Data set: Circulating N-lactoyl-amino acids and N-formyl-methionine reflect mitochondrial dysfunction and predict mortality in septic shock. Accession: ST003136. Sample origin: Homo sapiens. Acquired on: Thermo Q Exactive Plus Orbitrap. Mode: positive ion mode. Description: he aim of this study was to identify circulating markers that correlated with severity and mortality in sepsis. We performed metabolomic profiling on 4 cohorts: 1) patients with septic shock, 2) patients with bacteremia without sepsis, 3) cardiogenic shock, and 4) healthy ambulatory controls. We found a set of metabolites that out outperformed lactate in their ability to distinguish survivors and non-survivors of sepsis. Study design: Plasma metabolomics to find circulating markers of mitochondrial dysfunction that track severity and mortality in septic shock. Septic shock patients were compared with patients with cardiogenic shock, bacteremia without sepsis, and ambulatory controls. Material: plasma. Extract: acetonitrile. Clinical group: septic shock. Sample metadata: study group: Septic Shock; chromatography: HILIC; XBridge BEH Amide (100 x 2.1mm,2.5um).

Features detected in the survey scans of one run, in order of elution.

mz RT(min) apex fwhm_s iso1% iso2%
135.003 5.82 4.6e5 17 - -
710.962 5.82 4.4e5 7 - -
802.519 5.82 4.2e5 7 - -
698.981 5.82 3.9e5 11 - -
292.977 5.82 3.8e5 17 - -
858.993 5.82 3.8e5 6 - -
532.980 5.82 3.2e5 6 - -
786.985 5.82 3.1e5 7 - -
739.982 5.82 3.0e5 7 - -
87.749 5.82 2.6e5 30 - -
874.967 5.82 2.4e5 10 - -
682.464 5.82 2.3e5 5 - -
457.467 5.82 2.1e5 8 - -
108.249 5.82 2.1e5 29 - -
75.444 5.83 9.7e5 5 - -
896.002 5.83 9.6e5 8 - -
418.989 5.83 7.4e5 22 - -
628.958 5.83 6.6e5 7 - -
867.483 5.83 5.8e5 8 - -
84.556 5.83 5.6e5 5 - -
78.107 5.83 5.2e5 8 - -
989.987 5.83 5.0e5 8 - -
720.517 5.83 4.4e5 14 - -
751.963 5.83 4.1e5 7 - -
761.518 5.83 4.0e5 9 - -
638.513 5.83 3.9e5 16 - -
244.954 5.83 3.7e5 17 - -
87.218 5.83 3.5e5 13 - -
555.000 5.83 3.3e5 29 - -
93.667 5.83 3.1e5 13 - -
978.505 5.83 2.7e5 7 - -
444.985 5.83 2.1e5 8 - -
802.020 5.85 9.0e5 9 - -
960.964 5.85 8.9e5 7 - -
87.977 5.85 8.9e5 32 - -
785.480 5.85 8.8e5 10 - -
773.499 5.85 8.7e5 10 - -
814.500 5.85 7.4e5 9 - -
879.463 5.85 6.2e5 7 - -
855.502 5.85 5.2e5 15 - -
679.515 5.85 5.1e5 13 - -
704.980 5.85 5.1e5 10 - -
884.021 5.85 4.5e5 13 - -
843.521 5.85 4.2e5 11 - -
868.958 5.85 3.3e5 5 - -
780.984 5.85 2.7e5 6 - -
838.963 5.85 2.4e5 8 - -
96.329 5.85 2.1e5 5 - -
268.975 5.87 8.9e5 17 - -
336.986 5.87 8.3e5 31 - -
229.155 5.87 8.1e5 6 - -
251.137 5.87 6.0e5 5 - -
908.483 5.87 5.2e5 10 - -
351.030 5.87 4.5e5 15 - -
663.996 5.89 7.1e5 6 49 -
207.014 5.89 7.0e5 6 - -
500.992 5.89 6.8e5 13 - -
105.028 5.89 6.7e5 21 - -
268.852 5.89 6.6e5 26 - -
488.010 5.89 6.4e5 5 - -
552.972 5.89 5.9e5 5 - -
269.022 5.89 5.6e5 31 - -
251.983 5.89 4.1e5 30 - -
611.516 5.89 3.9e5 5 - -
744.978 5.89 3.8e5 10 - -
826.982 5.89 3.4e5 14 - -
255.986 5.89 3.0e5 14 - -
123.003 5.89 2.8e5 13 - -
745.657 5.89 1.9e5 9 - -
105.581 5.89 1.9e5 9 - -
646.957 5.89 1.9e5 7 - -
652.015 5.91 9.6e5 5 - -
581.993 5.91 9.5e5 5 47 -
847.065 5.91 9.1e5 5 - -
523.098 5.91 8.8e5 5 - -
687.104 5.91 8.2e5 5 - -
459.031 5.91 8.2e5 5 - -
540.992 5.91 8.1e5 5 - -
789.022 5.91 7.8e5 5 - -
605.100 5.91 7.6e5 5 - -
377.029 5.91 7.4e5 5 - -
716.978 5.91 7.3e5 5 - -
693.017 5.91 7.0e5 7 - -
499.990 5.91 6.9e5 5 - -
734.019 5.91 6.6e5 5 - -
253.015 5.91 6.5e5 5 - -
745.999 5.91 6.3e5 6 43 -
622.997 5.91 6.1e5 5 - -
104.999 5.91 6.1e5 22 - -
511.971 5.91 5.9e5 5 - -
675.976 5.91 5.9e5 5 - -
871.026 5.91 5.9e5 5 - -
593.974 5.91 5.4e5 6 - -
929.067 5.91 5.2e5 6 - -
787.002 5.91 4.7e5 5 - -
371.020 5.91 4.7e5 5 - -
226.976 5.91 4.2e5 33 - -
640.034 5.91 3.9e5 5 - -
186.909 5.91 3.8e5 30 - -
101.071 5.91 3.4e5 6 - -
187.080 5.91 3.2e5 21 - -
110.071 5.93 4.5e5 13 - -
269.031 5.93 3.5e5 22 - -
78.106 5.93 3.5e5 7 - -
268.948 5.93 3.3e5 25 - -
360.947 5.93 2.8e5 9 - -
745.624 5.93 2.4e5 16 - -
518.015 5.93 2.2e5 17 - -
282.044 5.95 9.1e5 8 - -
364.047 5.95 8.0e5 8 - -
105.000 5.95 5.3e5 17 - -
269.027 5.95 4.1e5 18 - -
610.056 5.95 4.0e5 7 - -
446.050 5.95 3.9e5 7 - -
268.967 5.95 3.7e5 22 - -
528.053 5.95 3.5e5 7 - -
105.042 5.95 2.5e5 32 - -
105.064 5.95 1.8e5 26 - -
340.991 5.97 9.0e5 7 - -
478.026 5.97 4.9e5 6 - -
504.997 5.97 3.9e5 6 - -
152.021 5.97 3.2e5 6 - -
253.999 5.97 3.2e5 9 - -
175.006 5.97 3.1e5 6 - -
521.983 5.97 3.1e5 6 - -
304.026 5.97 2.8e5 13 - -
563.039 5.99 8.8e5 6 - -
257.009 5.99 8.7e5 6 - -
106.050 5.99 6.9e5 6 - -
422.994 5.99 6.1e5 7 - -
396.023 5.99 5.5e5 6 - -
645.041 5.99 5.2e5 5 - -
587.001 5.99 4.4e5 5 - -
337.981 5.99 4.4e5 6 - -
505.037 5.99 4.2e5 7 - -
669.003 5.99 4.1e5 6 - -
560.029 5.99 3.4e5 6 - -
727.044 5.99 3.0e5 6 - -
162.002 5.99 2.1e5 8 - -
129.002 5.99 1.9e5 20 - -
104.409 5.99 1.8e5 9 - -
138.013 5.99 1.6e5 11 - -
133.061 6.01 9.3e5 7 - -
362.095 6.01 8.8e5 5 - -
259.028 6.01 8.4e5 7 - -
423.034 6.01 5.6e5 7 - -
891.444 6.01 4.3e5 24 - -
587.040 6.01 4.0e5 7 - -
446.995 6.01 3.7e5 5 - -
199.006 6.01 2.9e5 7 - -
258.988 6.01 2.2e5 7 - -
105.004 6.03 6.1e5 24 - -
250.102 6.03 5.5e5 5 - -
104.981 6.03 4.8e5 26 - -
281.009 6.03 4.1e5 7 - -
128.949 6.05 8.6e5 24 - -
168.100 6.05 6.3e5 6 - -
492.907 6.06 9.7e5 17 - -
604.433 6.06 4.3e5 22 - -
520.945 6.06 3.9e5 21 - -
105.008 6.06 3.6e5 15 - -
598.871 6.06 3.2e5 8 - -
915.404 6.06 2.7e5 13 - -
856.862 6.06 1.9e5 8 - -
844.881 6.08 4.1e5 6 - -
463.887 6.08 2.3e5 7 - -
192.024 6.10 5.7e5 3 - -
709.895 6.10 5.4e5 18 - -
803.878 6.10 3.4e5 9 - -
331.111 6.10 3.3e5 5 - -
821.420 6.10 3.2e5 20 - -
833.402 6.10 2.4e5 6 117 -
317.924 6.10 1.9e5 17 - -
874.900 6.10 1.8e5 13 - -
504.888 6.12 9.5e5 7 - -
697.915 6.12 9.4e5 16 - -
533.909 6.12 9.0e5 18 - -
779.918 6.12 8.9e5 16 20 -
627.892 6.12 8.1e5 8 - -
820.920 6.12 8.1e5 20 19 -
520.920 6.12 8.0e5 20 - -
198.085 6.12 7.9e5 6 - -
602.922 6.12 7.7e5 15 - -
220.067 6.12 7.1e5 6 - -
563.431 6.12 4.5e5 18 - -
955.904 6.12 4.4e5 15 62 -
862.422 6.12 4.3e5 14 - -
522.430 6.12 4.0e5 15 48 -
698.417 6.12 3.2e5 20 - -
639.873 6.12 2.8e5 8 - -
879.963 6.12 2.6e5 15 - -
451.906 6.12 2.6e5 15 - -
762.878 6.12 2.4e5 8 - -
493.897 6.12 2.4e5 5 - -
360.946 6.12 2.2e5 13 - -
651.852 6.12 2.0e5 6 - -
721.876 6.12 2.0e5 16 - -
967.885 6.12 2.0e5 11 - -
692.855 6.12 1.9e5 8 - -
745.654 6.12 1.4e5 8 - -
750.896 6.14 8.9e5 20 - -
510.449 6.14 8.3e5 18 - -
592.452 6.14 8.2e5 28 36 -
228.992 6.14 6.8e5 32 - -
294.938 6.14 6.7e5 22 - -
902.923 6.14 6.3e5 11 39 -
943.924 6.14 6.3e5 15 - -
460.924 6.14 6.0e5 21 - -
914.904 6.14 5.9e5 10 - -
104.957 6.14 5.5e5 12 - -
75.444 6.14 5.5e5 9 - -
269.148 6.14 5.4e5 13 - -
645.435 6.14 5.1e5 13 - -
542.927 6.14 5.1e5 16 - -
580.972 6.14 4.5e5 9 - -
950.961 6.14 4.4e5 18 - -
564.909 6.14 4.0e5 16 - -
510.936 6.14 3.9e5 11 - -
268.971 6.14 3.8e5 15 - -
706.933 6.14 3.7e5 18 - -
885.881 6.14 3.5e5 11 - -
926.883 6.14 3.4e5 8 - -
657.415 6.14 3.4e5 16 - -
996.906 6.14 3.4e5 18 - -
774.858 6.14 2.7e5 10 - -
442.950 6.14 2.2e5 17 - -
730.894 6.14 2.1e5 7 - -
551.451 6.16 8.8e5 18 - -
645.936 6.16 7.1e5 30 - -
646.912 6.16 6.7e5 18 - -
756.459 6.16 5.7e5 26 - -
810.916 6.16 4.7e5 16 - -
498.970 6.16 4.6e5 26 - -
850.441 6.16 4.4e5 11 - -
809.441 6.16 4.3e5 22 - -
973.448 6.16 4.0e5 7 72 -
292.977 6.16 4.0e5 13 - -
984.926 6.16 3.8e5 14 - -
105.001 6.16 3.8e5 14 - -
903.424 6.16 3.0e5 18 83 -
616.413 6.16 2.9e5 11 - -
269.035 6.16 2.5e5 8 - -
908.984 6.16 2.4e5 6 - -
123.003 6.16 2.3e5 14 - -
874.404 6.16 2.1e5 11 - -
71.658 6.16 2.0e5 10 - -
270.017 6.16 1.7e5 17 - -
439.925 6.18 6.0e5 16 - -
896.502 6.18 4.1e5 8 - -
978.003 6.18 3.6e5 6 - -
269.047 6.18 3.5e5 10 - -
920.967 6.18 2.6e5 16 - -
598.990 6.18 2.5e5 7 - -
541.951 6.18 2.5e5 13 - -
308.990 6.18 2.3e5 10 - -
788.935 6.18 1.9e5 22 - -
93.667 6.18 1.5e5 8 - -
773.499 6.20 6.9e5 6 - -
879.463 6.20 6.2e5 9 - -
269.144 6.20 5.7e5 9 - -
351.020 6.20 4.9e5 18 - -
824.970 6.20 2.6e5 7 - -
377.945 6.20 2.4e5 11 - -
944.424 6.20 2.0e5 16 - -
587.957 6.20 1.7e5 6 - -
633.454 6.22 9.4e5 17 58 -
681.018 6.22 9.1e5 8 - -
660.964 6.22 8.9e5 29 - -
715.457 6.22 8.8e5 29 45 -
75.444 6.22 8.5e5 5 - -
350.984 6.22 8.4e5 9 - -
867.483 6.22 7.7e5 5 141 -
432.974 6.22 7.6e5 8 - -
187.007 6.22 7.6e5 12 - -
802.018 6.22 7.4e5 6 61 -
931.943 6.22 7.4e5 9 58 -
937.003 6.22 7.3e5 5 - -
786.955 6.22 7.2e5 22 21 -
486.488 6.22 6.8e5 9 - -
90.977 6.22 6.5e5 33 - -
920.465 6.22 6.4e5 7 - -
763.022 6.22 6.3e5 8 - -
768.439 6.22 6.2e5 9 - -
838.462 6.22 6.0e5 9 - -
797.460 6.22 6.0e5 10 - -
78.107 6.22 5.7e5 9 - -
814.499 6.22 5.3e5 6 - -
949.484 6.22 5.2e5 3 - -
742.967 6.22 5.0e5 29 - -
268.847 6.22 4.3e5 8 - -
517.990 6.22 4.1e5 15 41 -
961.465 6.22 4.0e5 7 - -
582.994 6.22 4.0e5 9 - -
87.218 6.22 4.0e5 7 - -
187.082 6.22 3.8e5 11 - -
855.501 6.22 3.6e5 6 - -
868.958 6.22 3.4e5 16 - -
780.419 6.22 3.4e5 13 - -
169.980 6.22 3.3e5 14 - -
444.985 6.22 3.2e5 5 - -
457.467 6.22 2.8e5 15 - -
664.997 6.22 2.6e5 6 - -
278.944 6.22 2.5e5 32 - -
354.009 6.22 2.4e5 9 - -
745.623 6.22 2.0e5 10 - -
80.769 6.22 1.7e5 5 - -
252.953 6.22 1.4e5 15 - -
861.921 6.24 7.8e5 17 - -
563.933 6.24 7.4e5 17 - -
728.914 6.24 6.4e5 18 - -
469.448 6.24 6.3e5 17 - -
727.437 6.24 5.0e5 17 127 -
624.930 6.24 4.8e5 29 - -
251.952 6.24 4.6e5 28 - -
434.984 6.24 4.5e5 13 - -
481.931 6.24 4.4e5 18 - -
128.960 6.24 4.1e5 33 - -
892.919 6.24 3.8e5 6 - -
415.959 6.24 3.7e5 11 - -
684.925 6.24 3.6e5 18 - -
623.954 6.24 3.1e5 17 - -
212.972 6.24 3.0e5 13 - -
870.938 6.24 2.9e5 18 - -
459.948 6.24 2.9e5 14 - -
766.929 6.24 2.3e5 15 - -
546.955 6.24 2.2e5 8 - -
438.916 6.26 8.8e5 6 - -
545.889 6.26 6.9e5 6 - -
378.921 6.26 4.7e5 16 - -
104.980 6.26 4.4e5 6 - -
481.915 6.26 3.8e5 20 - -
680.875 6.26 3.1e5 15 - -
129.003 6.26 2.8e5 18 - -
648.891 6.26 2.6e5 17 - -
272.957 6.26 2.0e5 21 - -
340.882 6.28 9.2e5 3 - -
160.133 6.28 8.5e5 7 - -
356.913 6.28 8.2e5 5 - -
296.918 6.28 7.9e5 7 - -
162.113 6.28 7.3e5 23 - -
102.091 6.28 6.3e5 27 - -
400.903 6.28 5.5e5 3 - -
402.882 6.28 3.9e5 3 - -
106.972 6.28 3.4e5 6 - -
225.034 6.28 3.0e5 5 - -
380.900 6.28 2.8e5 6 - -
208.939 6.28 2.8e5 3 - -
212.936 6.28 2.3e5 3 - -
78.956 6.28 1.8e5 13 - -
144.985 6.29 6.6e5 4 - -
264.119 6.29 5.4e5 4 - -
244.079 6.31 8.5e5 5 - -
464.995 6.31 8.0e5 6 24 21
198.085 6.31 7.0e5 7 - -
463.016 6.31 5.8e5 6 - -
486.977 6.31 5.3e5 7 - -
441.034 6.31 4.8e5 5 24 -
151.048 6.31 4.0e5 7 - -
152.032 6.31 2.8e5 6 - -
539.095 6.31 2.2e5 4 - -
185.032 6.31 1.8e5 8 - -
779.029 6.31 1.5e5 6 - -
289.071 6.31 1.4e5 7 - -
113.071 6.31 8.7e4 22 - -
247.004 6.31 7.9e4 6 - -
155.043 6.33 9.4e5 6 - -
717.055 6.33 8.0e5 5 50 -
239.064 6.33 5.0e5 5 - -
739.036 6.33 4.5e5 5 60 38
176.103 6.33 4.1e5 6 - -
159.076 6.33 3.6e5 6 - -
109.060 6.33 3.3e5 8 - -
331.111 6.33 3.0e5 5 - -
318.130 6.33 2.9e5 8 - -
165.051 6.33 2.9e5 7 - -
353.023 6.33 2.8e5 6 - -
262.081 6.33 2.8e5 6 - -
159.113 6.33 2.6e5 7 - -
260.074 6.33 2.5e5 5 - -
133.061 6.33 2.4e5 9 - -
120.066 6.33 2.2e5 7 - -
375.005 6.33 1.9e5 6 - -
285.069 6.33 1.9e5 6 - -
217.082 6.33 1.7e5 5 - -
263.056 6.33 1.7e5 6 - -
78.765 6.33 1.6e5 5 - -
148.061 6.33 1.5e5 6 - -
227.064 6.33 1.5e5 4 - -
261.145 6.33 1.5e5 5 - -
271.090 6.33 1.5e5 5 - -
261.077 6.33 1.4e5 6 - -
229.050 6.33 1.2e5 6 - -
324.150 6.33 1.2e5 7 - -
211.069 6.33 1.2e5 5 - -
396.987 6.33 1.1e5 6 - -
214.032 6.33 1.0e5 4 - -
259.061 6.33 9.6e4 5 - -
222.080 6.33 9.4e4 5 - -
231.066 6.33 9.1e4 6 - -
271.078 6.33 7.3e4 5 - -
